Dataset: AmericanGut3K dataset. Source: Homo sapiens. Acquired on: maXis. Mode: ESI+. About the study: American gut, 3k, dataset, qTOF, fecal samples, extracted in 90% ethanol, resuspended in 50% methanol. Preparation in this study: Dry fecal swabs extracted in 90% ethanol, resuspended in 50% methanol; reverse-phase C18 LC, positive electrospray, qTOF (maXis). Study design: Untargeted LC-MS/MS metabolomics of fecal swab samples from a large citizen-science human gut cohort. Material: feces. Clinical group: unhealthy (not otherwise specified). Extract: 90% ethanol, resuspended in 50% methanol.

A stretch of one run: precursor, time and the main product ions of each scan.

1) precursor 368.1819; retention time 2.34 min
120.0804 (8), 127.0862 (27), 136.0757 (10), 155.0803 (51), 156.0860 (9), 159.1136 (100), 160.1173 (8), 182.0810 (16), 187.1079 (64), 215.1438 (16)

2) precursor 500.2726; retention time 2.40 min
84.0823 (7), 129.1020 (38), 159.0756 (9), 222.1232 (11), 240.1341 (18), 243.1296 (9), 351.1696 (14), 369.1797 (18), 413.7474 (10), 500.2718 (100)

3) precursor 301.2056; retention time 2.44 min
89.0600 (21), 133.0860 (24), 177.1122 (13), 195.1216 (3), 239.1496 (3), 283.1750 (100), 284.1788 (14), 285.1812 (3)

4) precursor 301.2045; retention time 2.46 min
89.0601 (30), 133.0859 (24), 177.1124 (14), 195.1217 (4), 239.1499 (4), 283.1752 (100), 284.1797 (11), 285.1813 (3)

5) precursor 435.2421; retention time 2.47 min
136.0735 (16), 182.0829 (29), 203.1028 (67), 211.1428 (18), 231.0986 (70), 232.0987 (19), 251.1485 (26), 302.1346 (27), 320.1942 (15), 435.2408 (100)

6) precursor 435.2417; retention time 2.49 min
203.1024 (83), 211.1456 (11), 223.1517 (11), 231.0962 (98), 244.1643 (32), 302.1322 (24), 325.1849 (19), 354.1724 (13), 358.2078 (13), 435.2390 (100)

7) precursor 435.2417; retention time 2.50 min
140.0703 (17), 185.0930 (12), 203.1015 (65), 231.0981 (88), 232.1010 (19), 244.1655 (31), 251.1514 (11), 302.1339 (29), 426.2317 (13), 435.2403 (100)

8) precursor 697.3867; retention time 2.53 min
129.1030 (33), 187.1082 (9), 212.1413 (6), 230.1483 (26), 231.1525 (6), 337.1905 (7), 365.1807 (7), 379.2234 (5), 695.3165 (5), 697.3887 (100)

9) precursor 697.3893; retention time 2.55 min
129.1021 (72), 130.1053 (13), 230.1491 (11), 231.0958 (7), 247.0312 (7), 382.1935 (10), 383.1919 (10), 385.1934 (8), 494.2246 (7), 697.3876 (100)

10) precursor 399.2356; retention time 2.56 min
181.0989 (3), 209.0923 (9), 215.1413 (8), 229.1555 (3), 251.1120 (3), 268.1421 (4), 271.1755 (3), 286.1512 (18), 287.1586 (3), 399.2357 (100)

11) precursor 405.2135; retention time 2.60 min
84.0797 (7), 129.1028 (75), 139.0855 (7), 166.0846 (7), 222.1154 (5), 240.1351 (37), 243.1352 (7), 258.1479 (5), 388.1700 (5), 405.2143 (100)

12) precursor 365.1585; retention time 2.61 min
305.1570 (12), 306.1616 (3), 363.1629 (100), 365.1579 (13)
